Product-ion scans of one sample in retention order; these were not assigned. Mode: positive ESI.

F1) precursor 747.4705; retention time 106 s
747.472 (100), 730.444 (1), 645.477 (1), 601.414 (1), 563.154 (1), 541.325 (1), 521.770 (1), 475.312 (1), 422.059 (1), 366.201 (1)

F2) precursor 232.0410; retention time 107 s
174.951 (32), 161.042 (11), 160.039 (14), 148.953 (22), 146.957 (100), 133.030 (25), 132.046 (14), 129.033 (10), 119.047 (9), 115.052 (13), 110.981 (14), 108.984 (10), 105.033 (27), 104.049 (8), 103.053 (14), 92.055 (10), 77.038 (11), 68.048 (8)

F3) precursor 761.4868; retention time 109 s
442.141 (100), 125.945 (56)

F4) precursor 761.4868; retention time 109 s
745.470 (42), 744.437 (50), 690.416 (35), 604.359 (42), 604.320 (32), 603.347 (76), 587.374 (30), 536.296 (31), 475.277 (51), 404.260 (45), 394.183 (56), 380.189 (60), 349.133 (41), 347.120 (31), 264.075 (48), 219.062 (71), 178.993 (100), 152.986 (31)

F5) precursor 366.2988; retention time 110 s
331.206 (32), 195.083 (68), 169.057 (25), 154.075 (22), 149.080 (100), 135.064 (23), 133.047 (33), 127.021 (22), 121.051 (83), 120.009 (22), 111.031 (21), 109.054 (39), 107.041 (30), 95.038 (78), 93.025 (49), 85.017 (49), 81.026 (90), 55.013 (23)

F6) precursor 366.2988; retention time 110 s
135.067 (11), 123.064 (19), 121.048 (39), 109.051 (23), 107.036 (60), 106.027 (13), 105.020 (27), 98.992 (16), 95.037 (12), 93.022 (100), 91.006 (18), 85.018 (49), 83.039 (18), 81.024 (58), 79.008 (60), 69.026 (35), 58.032 (16), 55.013 (40)

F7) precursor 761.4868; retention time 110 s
757.581 (25), 744.419 (36), 743.440 (55), 727.377 (55), 723.786 (43), 716.445 (29), 710.204 (54), 678.511 (26), 637.413 (30), 603.333 (80), 484.202 (18), 475.272 (25), 444.166 (100), 310.208 (39), 233.115 (80)

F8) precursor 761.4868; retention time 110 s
745.484 (35), 744.467 (29), 646.369 (32), 606.325 (41), 604.333 (28), 548.117 (49), 534.006 (32), 533.225 (25), 522.271 (60), 506.211 (44), 408.206 (28), 404.162 (35), 394.187 (44), 386.099 (25), 380.176 (68), 375.159 (100), 375.071 (25), 350.135 (48)

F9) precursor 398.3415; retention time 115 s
398.345 (100), 396.371 (2), 352.170 (2), 98.099 (2)

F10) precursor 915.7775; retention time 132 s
915.782 (25), 303.333 (11), 302.330 (100)

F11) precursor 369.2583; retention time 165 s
357.077 (22), 355.092 (100), 353.256 (38), 261.158 (23), 254.220 (66), 197.150 (41), 195.165 (38), 170.097 (27), 161.129 (62), 100.088 (94), 97.118 (60), 76.034 (92)

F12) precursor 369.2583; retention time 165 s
325.340 (25), 287.168 (21), 248.167 (26), 166.082 (25), 145.120 (22), 143.126 (24), 116.085 (27), 106.100 (23), 88.089 (100), 87.057 (76), 83.100 (42), 75.075 (24), 73.059 (35), 70.077 (60), 69.082 (46), 67.068 (40), 57.083 (62), 56.060 (22)

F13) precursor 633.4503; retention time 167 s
633.452 (100), 631.422 (2), 627.952 (9), 599.341 (1), 595.347 (2), 581.292 (3), 575.429 (3), 518.257 (3), 472.335 (3), 327.737 (5), 302.140 (3), 293.215 (4), 289.140 (6), 265.181 (4), 249.162 (4), 242.285 (2), 234.036 (3), 71.070 (9)

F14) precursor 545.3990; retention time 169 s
545.400 (100), 528.382 (6), 374.230 (7), 359.299 (3), 330.327 (9), 326.307 (11), 324.197 (14), 319.206 (6), 313.338 (7), 245.151 (4), 238.110 (4), 233.010 (11), 230.248 (9), 219.008 (5), 213.061 (5), 177.092 (9), 83.082 (13), 71.084 (8)

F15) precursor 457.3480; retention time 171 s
457.350 (100), 441.294 (33), 417.280 (16), 256.215 (2), 233.157 (5), 227.138 (31), 223.060 (27)

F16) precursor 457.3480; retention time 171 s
457.347 (100), 443.336 (6), 407.158 (2), 388.292 (6), 338.158 (5), 312.260 (10), 240.261 (5), 216.075 (5), 201.242 (1), 201.200 (10), 177.165 (10), 107.087 (6), 105.063 (2), 57.031 (16)

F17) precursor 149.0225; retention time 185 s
149.025 (100), 121.028 (33), 93.030 (5), 79.054 (4)

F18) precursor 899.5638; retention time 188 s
899.573 (100), 897.147 (2), 871.491 (9), 781.943 (3), 754.719 (2), 726.052 (5), 660.505 (5), 588.483 (2), 391.902 (8), 387.278 (2), 363.660 (3), 257.245 (6)

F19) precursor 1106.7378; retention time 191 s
1106.746 (100), 1100.379 (1), 1092.628 (1), 1062.717 (1), 668.201 (1), 645.401 (1), 551.424 (1), 437.227 (2), 403.242 (1), 145.882 (1), 128.105 (1)

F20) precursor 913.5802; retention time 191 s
913.582 (100), 909.336 (1), 893.498 (2), 877.867 (1), 871.432 (5), 772.337 (1), 501.719 (1), 448.133 (2), 412.338 (1), 202.059 (1)

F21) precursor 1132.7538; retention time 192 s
1132.757 (100), 1130.321 (1), 1127.635 (1), 1118.527 (2), 1088.730 (1), 1087.750 (1), 985.706 (2), 792.025 (1), 380.229 (1), 368.227 (1), 361.115 (1)

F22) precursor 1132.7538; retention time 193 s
1132.763 (100), 1128.033 (1), 1125.616 (1), 1104.792 (1), 1088.720 (2), 889.488 (1), 886.627 (1), 830.452 (1), 691.417 (1), 627.414 (1), 614.353 (1), 609.708 (2), 521.142 (1), 435.271 (1), 431.096 (1), 390.196 (2), 346.225 (1)

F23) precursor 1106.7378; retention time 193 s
1106.744 (100), 1101.293 (1), 1100.204 (1), 1037.627 (1), 969.132 (1), 838.833 (3), 796.427 (1), 705.234 (1), 698.397 (1), 661.425 (1), 127.145 (1), 121.830 (2)

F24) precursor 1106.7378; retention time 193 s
1106.741 (100), 1103.200 (1), 1101.397 (1), 1100.491 (2), 886.232 (3), 871.744 (2), 860.613 (1), 666.200 (2), 661.407 (1), 600.479 (1), 555.294 (1), 430.896 (3)

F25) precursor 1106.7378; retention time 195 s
1106.740 (100), 1100.405 (1), 1100.147 (2), 1099.745 (1), 1088.738 (4), 964.374 (1), 959.655 (3), 860.603 (1), 838.823 (5), 665.344 (3), 490.298 (2), 457.255 (1)

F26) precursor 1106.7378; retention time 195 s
1106.737 (100), 1104.406 (2), 1100.824 (1), 1091.619 (2), 1088.753 (1), 1063.313 (4), 1062.749 (2), 941.660 (1), 822.400 (1), 816.579 (1), 601.369 (1), 507.325 (4), 430.895 (1), 246.181 (2), 134.086 (2), 115.075 (3)

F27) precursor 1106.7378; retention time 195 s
1106.748 (100), 1100.324 (2), 959.693 (4), 945.684 (2), 893.628 (2), 860.639 (2), 816.608 (3), 798.593 (3), 713.547 (2), 710.547 (2), 661.389 (3), 643.390 (2), 391.255 (3), 354.340 (2), 260.065 (4), 155.181 (3), 115.077 (2), 95.010 (2)

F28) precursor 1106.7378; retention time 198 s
1106.744 (100), 1102.099 (1), 1101.468 (2), 1100.917 (1), 1099.411 (1), 1088.755 (1), 842.583 (1), 786.402 (1), 57.031 (3)

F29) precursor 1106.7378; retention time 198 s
1106.740 (100), 1100.814 (1), 1061.912 (1), 960.718 (2), 915.593 (2), 820.583 (2), 803.607 (4), 798.608 (1), 691.388 (1), 659.364 (1), 641.445 (1), 510.857 (1), 265.108 (4), 233.178 (3), 174.912 (3), 99.077 (2), 51.931 (2), 51.899 (8)

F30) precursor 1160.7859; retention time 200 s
1160.798 (100), 838.449 (1), 822.648 (1), 501.262 (1), 336.389 (1)

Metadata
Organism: Antarctic bacteria
Acquired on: Agilent QTOF
Sample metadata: medium: M1; treatment: sodium nitroprusside (SNP)
Project: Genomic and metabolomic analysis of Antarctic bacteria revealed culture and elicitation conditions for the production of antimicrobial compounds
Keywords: Metabolome, Antarctic, Bacteria
Repository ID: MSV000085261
